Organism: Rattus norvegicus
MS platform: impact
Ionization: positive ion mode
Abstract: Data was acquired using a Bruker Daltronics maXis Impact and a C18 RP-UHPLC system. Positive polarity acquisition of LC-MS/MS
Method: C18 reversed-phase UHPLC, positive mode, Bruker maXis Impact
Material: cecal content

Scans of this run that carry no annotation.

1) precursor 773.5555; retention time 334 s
```
#1 Peak: 161.1330 / 64
#2 Peak: 193.1225 / 86
#3 Peak: 255.2109 / 172
#4 Peak: 311.2361 / 67
#5 Peak: 329.2483 / 999
#6 Peak: 330.2521 / 241
#7 Peak: 347.2575 / 126
#8 Peak: 353.2496 / 157
#9 Peak: 355.2632 / 235
#10 Peak: 373.2736 / 157
```

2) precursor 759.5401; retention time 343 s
```
#1 Peak: 273.2223 / 228
#2 Peak: 297.2218 / 289
#3 Peak: 315.2324 / 942
#4 Peak: 333.2436 / 999
#5 Peak: 334.2461 / 256
#6 Peak: 353.2462 / 261
#7 Peak: 355.2633 / 910
#8 Peak: 356.2662 / 239
#9 Peak: 373.2747 / 718
#10 Peak: 374.2771 / 222
```

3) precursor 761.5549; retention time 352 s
```
#1 Peak: 315.2316 / 54
#2 Peak: 317.2485 / 173
#3 Peak: 335.2596 / 231
#4 Peak: 336.2609 / 49
#5 Peak: 353.2333 / 103
#6 Peak: 355.2640 / 999
#7 Peak: 356.2667 / 273
#8 Peak: 373.2737 / 437
#9 Peak: 374.2791 / 109
#10 Peak: 431.2788 / 156
```

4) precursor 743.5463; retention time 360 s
```
#1 Peak: 297.2227 / 117
#2 Peak: 315.2325 / 555
#3 Peak: 316.2363 / 116
#4 Peak: 317.2462 / 72
#5 Peak: 333.2433 / 659
#6 Peak: 334.2463 / 154
#7 Peak: 335.2575 / 99
#8 Peak: 351.2544 / 118
#9 Peak: 357.2791 / 999
#10 Peak: 358.2829 / 262
```

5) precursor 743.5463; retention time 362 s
```
#1 Peak: 273.2213 / 66
#2 Peak: 297.2233 / 105
#3 Peak: 315.2321 / 498
#4 Peak: 316.2356 / 99
#5 Peak: 317.2477 / 88
#6 Peak: 333.2430 / 577
#7 Peak: 334.2446 / 151
#8 Peak: 351.2519 / 101
#9 Peak: 357.2799 / 999
#10 Peak: 358.2819 / 257
```

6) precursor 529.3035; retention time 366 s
```
#1 Peak: 140.0694 / 27
#2 Peak: 180.1029 / 316
#3 Peak: 181.1055 / 28
#4 Peak: 303.1717 / 49
#5 Peak: 316.1291 / 21
#6 Peak: 334.1400 / 186
#7 Peak: 335.1456 / 29
#8 Peak: 404.2184 / 999
#9 Peak: 405.2221 / 278
#10 Peak: 406.2236 / 36
```

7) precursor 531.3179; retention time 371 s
```
#1 Peak: 126.0915 / 26
#2 Peak: 180.1023 / 999
#3 Peak: 181.1061 / 125
#4 Peak: 334.1419 / 27
#5 Peak: 404.2183 / 149
#6 Peak: 405.2243 / 34
#7 Peak: 529.3522 / 36
```

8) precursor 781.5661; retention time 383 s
```
#1 Peak: 309.2581 / 160
#2 Peak: 337.2496 / 181
#3 Peak: 355.2632 / 999
#4 Peak: 356.2654 / 183
#5 Peak: 357.2771 / 576
#6 Peak: 371.2570 / 130
#7 Peak: 373.2743 / 856
#8 Peak: 374.2776 / 240
#9 Peak: 391.2857 / 405
#10 Peak: 437.1958 / 377
```

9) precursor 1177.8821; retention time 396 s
```
#1 Peak: 339.2694 / 49
#2 Peak: 357.2797 / 999
#3 Peak: 358.2829 / 255
#4 Peak: 359.2860 / 32
#5 Peak: 375.2901 / 190
#6 Peak: 376.2937 / 51
#7 Peak: 767.5818 / 27
#8 Peak: 785.5928 / 143
#9 Peak: 786.5965 / 76
#10 Peak: 787.5997 / 21
```

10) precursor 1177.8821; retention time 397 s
```
#1 Peak: 339.2690 / 51
#2 Peak: 357.2797 / 999
#3 Peak: 358.2828 / 251
#4 Peak: 359.2859 / 34
#5 Peak: 375.2902 / 184
#6 Peak: 376.2935 / 49
#7 Peak: 767.5820 / 24
#8 Peak: 785.5928 / 125
#9 Peak: 786.5963 / 70
```

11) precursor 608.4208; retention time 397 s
```
#1 Peak: 357.2791 / 999
#2 Peak: 358.2834 / 294
#3 Peak: 410.2604 / 130
#4 Peak: 429.2317 / 74
#5 Peak: 431.2483 / 129
#6 Peak: 447.2426 / 423
#7 Peak: 448.2457 / 85
#8 Peak: 449.2584 / 322
#9 Peak: 465.2536 / 100
#10 Peak: 467.2687 / 175
```

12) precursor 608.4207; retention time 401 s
```
#1 Peak: 357.2796 / 999
#2 Peak: 358.2838 / 260
#3 Peak: 402.2584 / 66
#4 Peak: 431.2477 / 102
#5 Peak: 447.2420 / 227
#6 Peak: 448.2472 / 53
#7 Peak: 449.2555 / 289
#8 Peak: 450.2611 / 119
#9 Peak: 467.2664 / 222
#10 Peak: 468.2755 / 60
```

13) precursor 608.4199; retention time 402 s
```
#1 Peak: 247.1705 / 59
#2 Peak: 357.2796 / 999
#3 Peak: 358.2818 / 261
#4 Peak: 431.2472 / 126
#5 Peak: 447.2449 / 221
#6 Peak: 448.2502 / 84
#7 Peak: 449.2569 / 466
#8 Peak: 450.2632 / 74
#9 Peak: 465.2558 / 70
#10 Peak: 467.2676 / 197
```

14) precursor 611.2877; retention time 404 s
```
#1 Peak: 243.2111 / 66
#2 Peak: 339.2686 / 50
#3 Peak: 357.2794 / 999
#4 Peak: 358.2812 / 293
#5 Peak: 359.2903 / 53
#6 Peak: 431.2498 / 176
#7 Peak: 449.2579 / 431
#8 Peak: 450.2610 / 105
#9 Peak: 467.2676 / 244
#10 Peak: 611.2870 / 806
```

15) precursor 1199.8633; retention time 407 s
```
#1 Peak: 413.2675 / 88
#2 Peak: 414.2693 / 24
#3 Peak: 415.2828 / 999
#4 Peak: 416.2858 / 261
#5 Peak: 417.2899 / 41
#6 Peak: 433.2927 / 170
#7 Peak: 434.2971 / 52
#8 Peak: 807.5737 / 171
#9 Peak: 808.5789 / 98
#10 Peak: 809.5811 / 23
```

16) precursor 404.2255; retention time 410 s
```
#1 Peak: 109.1031 / 89
#2 Peak: 119.0841 / 90
#3 Peak: 128.0527 / 195
#4 Peak: 144.0863 / 62
#5 Peak: 173.1332 / 57
#6 Peak: 273.1488 / 109
#7 Peak: 327.1972 / 55
#8 Peak: 361.1812 / 111
#9 Peak: 383.3291 / 65
#10 Peak: 404.2268 / 999
```

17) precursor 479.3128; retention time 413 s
```
#1 Peak: 133.0997 / 49
#2 Peak: 184.0727 / 80
#3 Peak: 431.2438 / 82
#4 Peak: 449.2535 / 103
#5 Peak: 479.3130 / 999
```

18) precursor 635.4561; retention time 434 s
```
#1 Peak: 337.2068 / 607
#2 Peak: 338.2074 / 123
#3 Peak: 355.2164 / 999
#4 Peak: 356.2197 / 199
#5 Peak: 635.4514 / 40
```

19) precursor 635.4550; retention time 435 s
```
#1 Peak: 321.2378 / 33
#2 Peak: 337.2054 / 897
#3 Peak: 338.2069 / 150
#4 Peak: 339.2040 / 30
#5 Peak: 355.2164 / 999
#6 Peak: 356.2199 / 196
#7 Peak: 357.2158 / 26
#8 Peak: 359.2056 / 30
#9 Peak: 635.4575 / 64
```

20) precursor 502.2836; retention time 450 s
```
#1 Peak: 397.2375 / 56
#2 Peak: 398.2554 / 26
#3 Peak: 415.2544 / 206
#4 Peak: 416.2564 / 89
#5 Peak: 433.2629 / 505
#6 Peak: 434.2706 / 135
#7 Peak: 451.2734 / 999
#8 Peak: 452.2764 / 257
#9 Peak: 453.2793 / 56
#10 Peak: 469.2814 / 37
```

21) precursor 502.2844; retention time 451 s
```
#1 Peak: 397.2407 / 100
#2 Peak: 415.2458 / 183
#3 Peak: 416.2534 / 35
#4 Peak: 433.2609 / 532
#5 Peak: 434.2669 / 109
#6 Peak: 451.2735 / 999
#7 Peak: 452.2758 / 272
#8 Peak: 453.2812 / 40
```

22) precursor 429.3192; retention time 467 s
```
#1 Peak: 109.1022 / 47
#2 Peak: 135.1172 / 60
#3 Peak: 161.1323 / 47
#4 Peak: 339.2194 / 135
#5 Peak: 358.2381 / 43
#6 Peak: 429.3200 / 999
```

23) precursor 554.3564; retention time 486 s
```
#1 Peak: 117.0558 / 63
#2 Peak: 525.3586 / 76
#3 Peak: 554.3519 / 999
```

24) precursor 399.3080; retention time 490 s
```
#1 Peak: 115.9597 / 41
#2 Peak: 175.0156 / 150
#3 Peak: 231.0744 / 73
#4 Peak: 399.3069 / 999
```

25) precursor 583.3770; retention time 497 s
```
#1 Peak: 117.0550 / 100
#2 Peak: 554.8730 / 47
#3 Peak: 558.0161 / 66
#4 Peak: 580.2956 / 83
#5 Peak: 581.3124 / 55
#6 Peak: 583.3752 / 999
```

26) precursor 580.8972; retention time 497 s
```
#1 Peak: 117.0914 / 414
#2 Peak: 175.1340 / 597
#3 Peak: 186.1273 / 353
#4 Peak: 389.2343 / 443
#5 Peak: 564.2830 / 374
#6 Peak: 579.3033 / 999
```

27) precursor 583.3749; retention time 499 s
```
#1 Peak: 389.2157 / 38
#2 Peak: 389.2541 / 62
#3 Peak: 558.0150 / 60
#4 Peak: 583.3773 / 999
```

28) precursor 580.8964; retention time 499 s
```
#1 Peak: 175.1333 / 387
#2 Peak: 447.2535 / 409
#3 Peak: 579.2629 / 396
#4 Peak: 579.3000 / 999
```

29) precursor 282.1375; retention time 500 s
```
#1 Peak: 200.0839 / 112
#2 Peak: 207.0930 / 218
#3 Peak: 208.0999 / 175
#4 Peak: 214.1012 / 225
#5 Peak: 215.1078 / 393
#6 Peak: 222.1151 / 999
#7 Peak: 223.1215 / 230
#8 Peak: 229.1235 / 217
#9 Peak: 231.1220 / 266
#10 Peak: 252.1262 / 612
```

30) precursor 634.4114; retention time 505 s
```
#1 Peak: 313.1949 / 39
#2 Peak: 433.2404 / 40
#3 Peak: 607.3663 / 39
#4 Peak: 634.4084 / 999
```
